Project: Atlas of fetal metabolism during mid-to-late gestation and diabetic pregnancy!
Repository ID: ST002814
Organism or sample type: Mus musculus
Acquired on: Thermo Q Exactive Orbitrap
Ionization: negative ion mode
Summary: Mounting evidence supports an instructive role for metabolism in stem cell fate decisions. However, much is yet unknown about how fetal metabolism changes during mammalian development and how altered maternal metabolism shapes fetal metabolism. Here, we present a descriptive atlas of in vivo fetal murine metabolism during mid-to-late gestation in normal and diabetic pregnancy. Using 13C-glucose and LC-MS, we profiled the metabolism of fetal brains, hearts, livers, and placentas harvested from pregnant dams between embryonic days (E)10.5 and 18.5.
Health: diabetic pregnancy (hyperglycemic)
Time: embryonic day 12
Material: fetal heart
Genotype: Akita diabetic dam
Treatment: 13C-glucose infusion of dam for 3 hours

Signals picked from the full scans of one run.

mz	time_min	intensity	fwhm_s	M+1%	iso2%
182.8956	21.90	4.2e4	38	-	-
152.9253	21.90	1.3e4	151	-	-
190.9417	21.90	9.9e3	138	-	-
111.0435	21.90	9.0e3	106	-	-
328.8860	21.96	1.6e4	141	-	-
312.9122	21.96	1.1e4	21	-	-
306.0795	21.96	1.0e4	106	-	-
115.0496	22.02	1.0e4	347	-	-
356.8655	22.02	9.4e3	120	-	-
125.0227	22.02	9.2e3	198	-	-
183.0291	22.07	5.3e4	48	-	-
182.9783	22.07	3.2e4	47	-	-
274.9242	22.07	1.0e4	134	-	-
123.9448	22.13	3.0e4	21	-	-
292.9150	22.13	1.7e4	158	-	-
95.0234	22.13	1.3e4	225	-	-
234.9314	22.18	2.5e4	155	-	-
166.0601	22.18	1.6e4	34	-	-
163.0603	22.18	1.3e4	142	-	-
164.0450	22.18	9.4e3	55	-	-
178.9740	22.25	3.7e4	168	-	-
173.9685	22.25	1.4e4	151	-	-
184.9423	22.25	1.2e4	55	-	-
154.9705	22.30	4.8e4	151	-	-
194.9629	22.30	3.0e4	151	-	-
294.9224	22.30	1.4e4	144	-	-
133.0166	22.30	9.5e3	158	-	-
175.0606	22.30	9.1e3	72	-	-
243.9792	22.35	5.4e4	359	-	-
152.9819	22.35	2.3e4	148	-	-
198.9480	22.35	1.6e4	165	-	-
247.9103	22.35	9.1e3	24	-	-
176.9343	22.42	6.8e4	158	-	-
114.9499	22.42	5.1e4	185	-	-
142.9615	22.42	1.3e4	158	-	-
182.9853	22.48	3.4e4	31	-	-
182.9980	22.48	2.6e4	34	-	-
184.9300	22.48	2.3e4	58	-	-
245.9763	22.48	1.9e4	267	-	-
91.0295	22.48	1.2e4	157	-	-
181.9573	22.48	9.0e3	148	-	-
268.0699	22.53	2.7e4	144	-	-
165.9416	22.53	1.6e4	161	-	-
90.9697	22.59	2.3e5	179	-	-
190.9174	22.59	2.2e4	137	-	-
148.9602	22.59	2.1e4	137	-	-
166.0600	22.59	1.7e4	14	-	-
284.0473	22.59	1.7e4	127	-	-
214.9323	22.59	1.5e4	100	-	-
188.9530	22.59	1.3e4	134	-	-
322.8606	22.59	1.1e4	141	-	-
190.1434	22.59	9.2e3	205	-	-
156.9414	22.64	2.4e5	165	-	-
222.9136	22.64	1.5e5	161	-	-
140.9639	22.64	8.9e4	165	15	-
180.9566	22.64	7.3e4	161	-	-
83.0235	22.64	4.7e4	51	-	-
262.9067	22.64	4.7e4	151	-	-
328.8773	22.64	3.9e4	161	-	-
256.8893	22.64	3.1e4	113	-	-
305.9928	22.64	3.1e4	154	-	-
125.0339	22.64	2.4e4	127	-	-
280.9040	22.64	1.9e4	151	-	-
113.0339	22.64	1.9e4	127	-	-
158.9743	22.64	1.8e4	151	-	-
122.0342	22.64	1.8e4	81	-	-
107.0234	22.64	1.8e4	51	-	-
198.9160	22.64	1.7e4	116	-	-
99.0183	22.64	1.5e4	102	-	-
266.0370	22.64	1.4e4	144	-	-
290.0157	22.64	1.4e4	158	-	-
112.9343	22.64	1.3e4	158	-	-
110.0343	22.64	1.3e4	123	-	-
108.0186	22.64	1.1e4	89	-	-
92.0238	22.64	1.1e4	51	-	-
127.0132	22.64	1.1e4	291	-	-
152.0448	22.64	1.1e4	65	-	-
123.0183	22.64	9.5e3	55	-	-
154.9425	22.64	9.4e3	110	-	-
184.9661	22.70	1.4e5	217	-	-
106.0394	22.70	7.8e4	68	-	-
109.0390	22.70	5.3e4	68	-	-
246.9285	22.70	5.2e4	161	-	-
136.0499	22.70	2.9e4	61	-	-
288.8855	22.70	2.3e4	161	-	-
394.8477	22.70	2.0e4	38	-	-
148.0499	22.70	2.0e4	58	-	-
240.0210	22.70	1.9e4	109	-	-
134.0342	22.70	1.7e4	55	-	-
371.9636	22.70	1.7e4	130	-	-
411.9564	22.70	1.7e4	58	-	-
132.0550	22.70	1.4e4	105	-	-
237.1330	22.70	1.4e4	213	-	-
415.9898	22.70	1.4e4	123	-	-
350.0186	22.70	1.3e4	123	-	-
82.0282	22.70	1.1e4	165	-	-
228.9306	22.76	1.6e5	195	-	-
294.9020	22.76	5.8e4	50	-	-
334.8945	22.76	2.8e4	47	-	-
312.9129	22.76	2.4e4	47	-	-
272.9207	22.76	1.9e4	57	-	-
393.9547	22.76	1.6e4	65	-	-
182.9254	22.76	1.5e4	68	-	-
417.9733	22.76	1.3e4	65	-	-
107.0346	22.76	1.0e4	44	-	-
315.8837	22.76	9.9e3	17	-	-
347.9859	22.76	9.5e3	16	-	-
183.0268	22.81	3.6e4	33	-	-
376.8586	22.81	2.6e4	174	-	-
311.2940	22.81	2.0e4	44	-	-
286.0119	22.81	1.8e4	174	-	-
274.1800	22.81	1.4e4	13	-	-
422.0069	22.81	9.5e3	37	-	-
311.1672	22.86	2.6e5	23	20	5
325.1826	22.86	2.4e5	23	19	5
339.1981	22.86	9.3e4	23	23	-
235.1200	22.86	7.7e4	23	15	-
265.1467	22.86	3.6e4	23	-	-
332.8944	22.86	2.1e4	26	-	-
447.9938	22.86	1.8e4	167	-	-
174.9530	22.86	1.7e4	44	-	-
253.1433	22.86	1.6e4	20	-	-
414.8431	22.86	1.5e4	37	-	-
194.9385	22.86	1.3e4	69	-	-
116.9382	22.86	1.3e4	143	-	-
147.0282	22.86	1.2e4	144	-	-
288.2530	22.86	1.1e4	13	-	-
172.9912	22.86	1.1e4	26	-	-
307.9938	22.86	1.1e4	185	-	-
460.8405	22.86	1.0e4	147	-	-
194.9043	22.92	1.7e5	20	-	-
490.8716	22.92	1.2e5	20	9	78
328.9234	22.92	1.0e5	136	17	9
297.1515	22.92	9.4e4	23	16	-
488.8747	22.92	6.9e4	20	-	-
314.8844	22.92	5.1e4	47	-	-
406.9003	22.92	4.9e4	26	-	-
354.8767	22.92	4.2e4	167	-	-
292.1906	22.92	4.1e4	23	20	-
117.9270	22.92	3.9e4	23	-	-
494.8655	22.92	3.8e4	16	-	-
318.9030	22.92	3.4e4	20	-	-
195.9044	22.92	2.8e4	10	-	-
221.1532	22.92	2.8e4	23	-	-
173.9560	22.92	2.6e4	30	-	-
316.9057	22.92	2.4e4	16	-	-
308.0561	22.92	2.4e4	178	-	-
361.2582	22.92	2.3e4	23	-	-
167.0520	22.92	2.3e4	33	-	-
428.8714	22.92	2.1e4	13	-	-
248.1643	22.92	2.0e4	23	-	-
236.1643	22.92	1.9e4	20	-	-
430.8691	22.92	1.8e4	20	-	-
235.1326	22.92	1.7e4	23	-	-
148.9508	22.92	1.6e4	16	-	-
114.9325	22.92	1.6e4	44	-	-
276.1955	22.92	1.5e4	20	-	-
207.1376	22.92	1.4e4	23	-	-
392.8617	22.92	1.4e4	40	-	-
257.2382	22.92	1.2e4	23	-	-
547.9526	22.92	1.1e4	44	-	-
94.9687	22.92	9.3e3	160	-	-
172.9563	22.98	2.3e5	37	-	-
235.1802	22.98	1.2e5	20	17	-
182.9343	22.98	1.1e5	44	-	-
189.1300	22.98	7.7e4	20	-	-
182.9955	22.98	4.1e4	36	-	-
226.1797	22.98	3.8e4	33	-	-
182.8978	22.98	3.6e4	95	-	-
143.9138	22.98	3.6e4	20	-	-
247.1803	22.98	3.4e4	20	-	-
160.0750	22.98	3.0e4	17	-	-
154.9455	22.98	2.6e4	48	-	-
182.9406	22.98	2.5e4	47	-	-
336.3254	22.98	2.2e4	24	-	-
134.9713	22.98	2.1e4	113	-	-
105.9342	22.98	1.9e4	51	-	-
336.8661	22.98	1.7e4	199	-	-
207.0105	22.98	1.6e4	37	-	-
278.1858	22.98	1.6e4	13	-	-
444.1962	22.98	1.4e4	33	-	-
525.9704	22.98	1.2e4	40	-	-
194.0806	22.98	1.1e4	33	-	-
527.1295	22.98	1.0e4	52	-	-
377.9811	23.03	5.0e4	51	-	-
248.9719	23.03	3.6e4	20	-	-
123.9004	23.03	3.4e4	27	-	-
133.0641	23.03	2.8e4	20	-	-
232.9233	23.03	1.7e4	34	-	-
329.2866	23.03	1.7e4	20	-	-
195.1013	23.03	1.6e4	27	-	-
167.0807	23.03	1.1e4	42	-	-
124.0387	23.03	1.0e4	276	-	-
206.1618	23.03	9.2e3	24	-	-
114.9346	23.08	4.9e4	143	-	-
184.9861	23.08	3.5e4	55	-	-
167.1173	23.08	3.2e4	30	-	-
233.1897	23.08	2.6e4	17	-	-
116.9327	23.08	2.3e4	150	-	-
160.9098	23.08	2.1e4	20	-	-
